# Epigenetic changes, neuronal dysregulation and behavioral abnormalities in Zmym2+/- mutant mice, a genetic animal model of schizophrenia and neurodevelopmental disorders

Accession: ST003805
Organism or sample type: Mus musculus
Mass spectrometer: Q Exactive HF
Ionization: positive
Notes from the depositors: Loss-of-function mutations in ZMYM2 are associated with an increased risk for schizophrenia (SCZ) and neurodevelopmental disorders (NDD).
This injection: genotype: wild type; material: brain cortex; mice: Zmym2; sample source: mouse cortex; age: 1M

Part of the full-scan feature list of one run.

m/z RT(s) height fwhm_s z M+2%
134.045 504 2.2e6 3 - -
198.186 504 1.7e6 2 - -
102.128 504 7.5e5 6 - -
249.167 504 5.9e5 7 1 -
104.107 504 5.3e5 1 - -
230.096 504 3.1e5 4 - -
114.067 504 1.5e6 2 - -
100.076 505 2.2e6 9 - -
206.140 505 9.1e5 8 - -
116.071 505 1.4e6 2 - -
196.170 505 9.7e5 8 - -
165.114 505 5.4e5 10 - -
172.031 505 1.1e6 1 - -
125.987 505 2.9e5 15 - -
130.050 505 2.0e6 5 - -
158.027 506 5.2e5 23 - -
249.173 506 1.5e6 7 - -
90.055 506 2.6e6 1 - -
130.050 506 1.4e6 1 - -
137.071 506 1.4e6 4 - -
247.160 507 9.7e5 3 - -
152.022 507 1.9e6 5 - -
416.197 507 1.4e6 5 - -
247.180 507 2.8e5 3 - -
547.268 508 3.8e5 7 - -
171.030 508 3.5e5 5 - -
432.171 508 2.7e6 4 1 -
301.102 508 1.7e6 3 1 -
136.048 508 2.1e6 5 - -
694.310 508 7.9e5 3 - -
678.335 508 3.2e5 3 - -
87.079 509 4.8e5 4 - -
72.056 509 4.7e5 5 - -
131.648 509 4.0e5 6 - -
264.143 509 1.6e6 6 - -
132.508 509 3.9e5 6 - -
155.062 509 3.6e5 3 - -
563.241 509 5.8e5 4 - -
286.131 510 3.8e5 4 - -
394.215 510 7.2e5 4 - -
234.002 510 3.6e5 5 - -
207.207 510 1.6e6 3 - -
91.058 510 3.2e5 5 - -
276.144 511 3.5e5 7 - -
104.410 511 2.8e5 6 - -
104.409 511 4.4e5 6 - -
103.807 512 4.8e5 6 - -
176.103 512 5.7e5 4 - -
247.174 512 3.3e5 6 - -
218.139 513 1.2e6 6 - -
286.131 513 3.5e5 2 - -
132.074 514 2.3e6 2 - -
161.137 515 2.8e6 2 1 -
74.096 515 2.3e6 3 - -
123.056 515 4.2e5 35 - -
175.108 515 8.5e5 4 - -
132.105 515 4.5e5 6 - -
100.076 515 2.2e6 4 - -
100.076 516 2.3e6 1 - -
198.053 516 9.9e5 4 - -
308.091 516 3.3e5 17 - -
132.085 516 2.8e5 2 - -
133.074 517 2.1e6 1 - -
276.119 517 5.9e5 5 1 -
238.045 517 4.0e5 4 - -
217.067 517 5.6e5 4 - -
125.071 517 2.9e5 27 - -
254.019 518 5.6e5 4 - -
316.321 518 2.8e5 27 - -
145.170 518 3.2e5 39 - -
147.077 518 1.5e6 9 - -
118.087 519 7.2e5 5 - -
148.061 519 1.9e6 2 - -
133.074 519 1.3e6 2 - -
186.981 519 6.7e5 6 - -
74.097 520 3.0e6 2 - -
196.170 520 1.0e6 8 1 -
116.071 520 4.3e5 13 - -
101.071 520 3.6e5 25 - -
144.982 520 3.5e5 9 - -
198.185 521 1.8e6 1 - -
74.097 521 2.9e6 1 - -
133.074 521 8.5e5 2 - -
100.076 522 2.3e6 6 - -
148.061 522 1.7e6 3 - -
143.959 522 5.3e5 18 - -
198.186 522 1.8e6 2 - -
130.050 522 8.3e5 2 1 -
140.996 522 3.7e5 18 - -
87.044 522 2.8e5 9 - -
114.067 522 2.9e6 3 - -
74.097 522 2.7e6 1 - -
184.986 522 2.1e6 19 1 -
86.060 522 3.9e5 1 - -
151.035 523 4.2e5 1 - -
124.087 523 2.5e6 2 - -
139.988 523 3.7e5 17 1 -
130.050 523 7.9e5 1 - -
133.080 523 2.3e6 4 - -
134.045 523 1.0e6 1 - -
